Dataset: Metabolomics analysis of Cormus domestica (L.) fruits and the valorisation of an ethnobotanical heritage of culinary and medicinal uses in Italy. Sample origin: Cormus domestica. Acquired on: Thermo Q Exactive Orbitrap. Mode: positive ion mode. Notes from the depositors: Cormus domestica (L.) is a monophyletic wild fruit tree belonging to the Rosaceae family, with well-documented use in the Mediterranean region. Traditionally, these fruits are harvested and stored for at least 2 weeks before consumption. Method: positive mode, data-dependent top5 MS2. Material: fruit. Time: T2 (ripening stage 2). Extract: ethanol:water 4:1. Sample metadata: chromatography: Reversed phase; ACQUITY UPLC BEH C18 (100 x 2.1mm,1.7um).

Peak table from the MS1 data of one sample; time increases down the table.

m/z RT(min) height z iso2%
277.141 5.92 1.2e6 - -
318.227 5.92 1.2e6 - -
225.148 5.92 1.1e6 - -
332.258 5.92 1.0e6 - -
318.191 5.92 8.5e5 - -
247.130 5.92 8.2e5 - -
127.112 5.93 5.3e6 - -
239.125 5.93 4.9e6 - -
299.147 5.93 4.0e6 - -
275.091 5.93 2.8e6 - -
257.136 5.93 2.5e6 1 -
145.122 5.93 2.3e6 - -
225.109 5.93 1.9e6 - -
171.138 5.93 1.7e6 - -
461.856 5.93 1.4e6 2 -
289.164 5.94 6.7e6 - -
473.199 5.94 4.5e6 - -
321.131 5.94 4.4e6 - -
169.122 5.94 4.0e6 - -
472.848 5.94 1.6e6 2 -
627.241 5.94 1.5e6 - -
468.244 5.94 1.2e6 1 -
191.104 5.94 1.1e6 - -
245.086 5.94 9.8e5 - -
149.096 5.94 9.4e5 - -
135.080 5.94 9.0e5 - -
262.201 5.94 8.1e5 - -
205.060 5.94 6.8e5 - -
172.206 5.96 6.4e6 1 -
107.085 5.96 4.4e6 1 -
183.078 5.96 1.6e6 - -
487.215 5.96 1.3e6 - -
246.206 5.96 6.8e5 - -
111.117 5.97 4.7e6 - -
129.127 5.97 4.3e6 - -
309.167 5.97 1.8e6 - -
309.191 5.97 1.7e6 - -
147.138 5.97 1.5e6 - -
161.096 5.97 1.4e6 - -
393.143 5.97 1.3e6 - -
297.131 5.97 1.2e6 - -
352.233 5.97 1.1e6 - -
529.262 5.97 1.1e6 - -
261.110 5.97 1.0e6 - -
179.107 5.97 9.6e5 - -
347.146 5.97 8.4e5 - -
281.172 5.98 3.6e6 1 -
463.215 5.98 2.3e6 - -
223.169 5.98 1.2e6 - -
393.188 5.98 8.2e5 - -
167.070 6.00 1.0e6 - -
577.225 6.00 1.0e6 - -
353.157 6.01 4.2e6 - -
242.284 6.01 2.9e6 - -
193.131 6.01 2.7e6 - -
595.165 6.01 2.1e6 - -
443.225 6.01 1.9e6 - -
617.147 6.01 1.9e6 - -
489.230 6.01 1.7e6 - -
403.194 6.01 1.4e6 - -
213.159 6.01 1.1e6 - -
348.201 6.01 8.9e5 - -
449.108 6.01 8.3e5 - -
149.023 6.01 7.8e5 - -
323.146 6.02 3.3e6 - -
275.049 6.02 1.4e6 - -
395.204 6.02 7.7e5 - -
346.222 6.02 7.3e5 - -
317.065 6.04 5.6e6 1 -
397.183 6.04 5.5e6 1 -
340.259 6.04 3.6e6 - -
481.168 6.04 3.0e6 - -
441.173 6.04 1.1e6 - -
345.188 6.04 9.1e5 - -
415.194 6.04 8.9e5 - -
181.029 6.04 8.0e5 - -
345.152 6.05 6.6e6 1 -
340.196 6.05 2.5e6 - -
143.107 6.05 1.9e6 - -
810.606 6.05 1.8e6 - -
427.788 6.05 1.8e6 - -
125.096 6.05 1.7e6 - -
832.588 6.05 1.5e6 - -
332.065 6.05 8.4e5 - -
227.128 6.06 3.9e6 - -
355.173 6.06 3.2e6 - -
429.173 6.06 2.3e6 - -
348.256 6.06 8.5e5 - -
153.127 6.08 6.0e6 1 -
397.219 6.08 3.3e6 - -
177.164 6.08 1.5e6 - -
213.185 6.08 1.4e6 - -
353.193 6.08 1.3e6 - -
419.106 6.08 9.7e5 - -
350.217 6.08 9.2e5 - -
399.160 6.08 8.3e5 - -
424.217 6.08 7.3e5 - -
181.122 6.09 6.6e6 1 -
329.157 6.09 6.2e6 1 17
171.138 6.09 5.4e6 - -
393.143 6.09 5.2e6 1 -
260.186 6.09 4.3e6 - -
127.112 6.09 3.4e6 - -
347.146 6.09 3.2e6 1 -
311.146 6.09 2.8e6 - -
177.088 6.09 2.6e6 - -
328.164 6.09 2.4e6 - -
482.259 6.09 2.2e6 - -
417.109 6.09 2.1e6 - -
617.374 6.09 2.1e6 - -
409.115 6.09 1.8e6 - -
354.248 6.09 1.8e6 - -
377.166 6.09 1.5e6 - -
231.159 6.09 1.1e6 - -
343.173 6.09 1.1e6 - -
189.148 6.09 9.8e5 - -
306.191 6.09 8.9e5 - -
233.115 6.09 8.4e5 - -
352.233 6.09 8.4e5 - -
362.102 6.09 8.3e5 - -
411.116 6.09 7.7e5 - -
421.105 6.09 7.1e5 - -
487.194 6.10 4.2e6 - -
115.075 6.10 3.3e6 - -
97.065 6.10 2.1e6 - -
137.096 6.10 1.6e6 - -
553.262 6.10 9.6e5 - -
481.159 6.12 2.3e6 - -
381.188 6.12 2.1e6 1 -
295.102 6.12 1.4e6 - -
311.183 6.12 1.1e6 - -
197.117 6.12 8.6e5 - -
253.104 6.13 6.4e6 - -
401.214 6.13 4.4e6 - -
399.199 6.13 3.8e6 1 -
276.180 6.13 2.2e6 - -
248.149 6.13 1.5e6 - -
137.132 6.14 1.7e6 - -
369.188 6.14 1.1e6 - -
193.121 6.14 1.0e6 - -
357.188 6.16 4.9e6 1 -
529.390 6.16 1.5e6 2 -
518.399 6.16 1.0e6 2 -
452.851 6.16 7.7e5 - -
257.172 6.17 9.2e5 - -
453.209 6.17 7.4e5 - -
129.091 6.18 2.6e6 - -
325.162 6.18 2.1e6 1 -
140.068 6.18 1.3e6 - -
351.178 6.18 6.6e5 - -
403.230 6.20 7.4e6 1 -
381.248 6.20 2.7e6 - -
230.175 6.20 2.7e6 - -
397.219 6.20 2.2e6 - -
167.107 6.20 2.2e6 - -
267.120 6.20 2.1e6 - -
393.188 6.20 1.5e6 - -
201.185 6.20 1.5e6 - -
387.199 6.20 1.3e6 - -
177.164 6.20 1.1e6 - -
219.195 6.20 1.1e6 - -
297.167 6.20 9.9e5 - -
329.193 6.20 9.1e5 - -
213.185 6.20 9.1e5 - -
195.138 6.21 5.3e6 1 -
311.146 6.21 4.9e6 1 -
257.136 6.21 4.8e6 - -
213.148 6.21 3.3e6 1 -
253.141 6.21 3.2e6 1 -
493.134 6.21 3.1e6 1 -
258.206 6.21 2.9e6 1 -
515.116 6.21 1.5e6 - -
235.154 6.21 1.3e6 - -
211.094 6.22 7.1e6 1 -
173.985 6.22 2.9e6 - -
191.143 6.22 2.4e6 1 -
323.146 6.22 2.4e6 - -
217.143 6.22 2.1e6 - -
283.188 6.22 1.7e6 - -
279.157 6.22 1.6e6 - -
334.222 6.22 1.2e6 - -
203.049 6.22 1.0e6 - -
90.977 6.22 1.0e6 - -
145.086 6.22 9.3e5 - -
171.979 6.22 8.3e5 - -
373.183 6.22 8.0e5 - -
189.112 6.22 7.7e5 - -
206.139 6.22 7.1e5 - -
318.191 6.22 7.1e5 - -
463.325 6.24 6.4e6 1 -
441.343 6.24 4.4e6 - -
211.131 6.24 1.4e6 - -
203.128 6.24 1.2e6 - -
295.188 6.24 8.0e5 - -
207.159 6.24 8.0e5 - -
367.172 6.24 7.6e5 - -
427.194 6.24 6.8e5 - -
243.159 6.24 6.4e5 - -
401.214 6.25 4.5e6 1 -
287.146 6.25 1.9e6 - -
